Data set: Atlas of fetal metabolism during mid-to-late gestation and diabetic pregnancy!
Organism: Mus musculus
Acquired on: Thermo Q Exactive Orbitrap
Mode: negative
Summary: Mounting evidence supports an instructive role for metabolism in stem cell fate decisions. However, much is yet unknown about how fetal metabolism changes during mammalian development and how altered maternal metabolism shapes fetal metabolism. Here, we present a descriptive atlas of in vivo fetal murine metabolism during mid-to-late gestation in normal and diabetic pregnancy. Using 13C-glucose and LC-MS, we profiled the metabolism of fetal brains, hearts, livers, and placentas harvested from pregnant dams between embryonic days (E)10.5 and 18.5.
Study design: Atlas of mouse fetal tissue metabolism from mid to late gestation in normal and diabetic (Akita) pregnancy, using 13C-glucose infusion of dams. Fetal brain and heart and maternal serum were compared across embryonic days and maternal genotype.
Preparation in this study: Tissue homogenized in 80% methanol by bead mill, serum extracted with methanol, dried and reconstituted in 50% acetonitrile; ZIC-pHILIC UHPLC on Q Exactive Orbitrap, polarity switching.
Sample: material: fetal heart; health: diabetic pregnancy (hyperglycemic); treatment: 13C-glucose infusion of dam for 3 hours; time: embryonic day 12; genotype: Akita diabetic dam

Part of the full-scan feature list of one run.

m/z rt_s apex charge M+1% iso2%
241.959 528 2.1e4 - - -
163.014 528 1.8e4 - - -
177.966 528 1.8e4 - - -
215.055 528 1.3e4 - - -
161.992 531 2.3e5 - - -
193.034 531 2.2e5 1 8 21
351.098 531 1.8e5 1 11 -
148.023 531 1.3e5 - - -
219.061 531 1.0e5 - - -
103.030 531 9.1e4 - - -
182.936 531 8.8e4 - - -
266.087 531 8.6e4 - - -
208.024 531 7.8e4 - - -
180.003 531 7.0e4 - - -
223.993 531 6.8e4 - - -
466.013 531 5.8e4 - - -
324.994 531 4.8e4 - - -
488.057 531 4.7e4 - - -
407.106 531 3.8e4 - - -
492.117 531 3.3e4 - - -
179.990 531 3.0e4 - - -
184.951 531 2.5e4 - - -
329.054 531 2.0e4 - - -
644.178 531 1.7e4 - - -
341.038 531 1.6e4 - - -
373.080 531 1.6e4 - - -
233.019 531 1.4e4 - - -
138.018 534 2.2e5 - - -
460.084 534 8.1e4 - - -
201.985 534 7.4e4 - - -
274.140 534 7.0e4 - - -
217.988 534 5.1e4 - - -
370.030 534 4.3e4 - - -
246.072 534 4.1e4 - - -
207.543 534 3.7e4 - - -
622.067 534 3.4e4 - - -
232.020 534 3.4e4 - - -
164.034 534 2.3e4 - - -
235.961 534 2.3e4 - - -
234.028 534 2.3e4 - - -
346.976 534 2.2e4 - - -
267.957 534 2.1e4 - - -
322.043 538 2.2e5 1 12 -
400.988 538 6.4e4 - - -
400.040 538 4.8e4 - - -
379.007 538 3.0e4 - - -
248.077 538 2.1e4 - - -
281.952 538 1.4e4 - - -
188.092 538 1.3e4 - - -
199.097 538 1.2e4 - - -
320.074 541 2.4e5 - - -
203.066 541 2.1e5 - - -
387.116 541 1.9e5 1 12 -
259.970 541 1.4e5 - - -
342.056 541 9.6e4 - - -
117.008 541 7.7e4 - - -
503.160 541 7.3e4 1 23 -
334.125 541 4.0e4 - - -
336.070 541 4.0e4 - - -
205.034 541 3.6e4 - - -
408.107 541 3.4e4 - - -
246.025 541 3.3e4 - - -
440.033 541 3.1e4 - - -
283.029 541 2.7e4 - - -
695.200 541 2.5e4 - - -
349.160 541 2.5e4 - - -
237.039 541 2.4e4 - - -
185.027 541 1.5e4 - - -
140.916 544 1.8e5 - - -
359.118 544 1.0e5 - - -
610.164 544 9.5e4 1 25 -
364.065 544 9.2e4 - - -
167.001 544 9.0e4 - - -
201.037 544 7.8e4 - - -
122.905 544 7.4e4 - - -
367.104 544 5.4e4 - - -
222.061 544 4.9e4 - - -
235.013 544 4.0e4 - - -
313.034 544 3.9e4 - - -
335.965 544 3.6e4 - - -
326.988 544 3.3e4 - - -
261.037 544 3.2e4 - - -
285.018 544 3.1e4 - - -
379.928 544 3.1e4 - - -
185.075 544 2.9e4 - - -
245.102 544 2.7e4 - - -
228.048 544 2.5e4 - - -
241.030 544 2.3e4 - - -
219.047 544 2.1e4 - - -
281.003 544 2.0e4 - - -
125.023 544 1.8e4 - - -
280.035 544 1.6e4 - - -
145.122 544 1.2e4 - - -
296.007 548 2.2e5 1 10 -
299.014 548 1.9e5 - - -
170.996 548 1.6e5 - - -
163.023 548 1.4e5 - - -
321.062 548 1.3e5 - - -
182.995 548 1.2e5 - - -
174.946 548 1.2e5 - - -
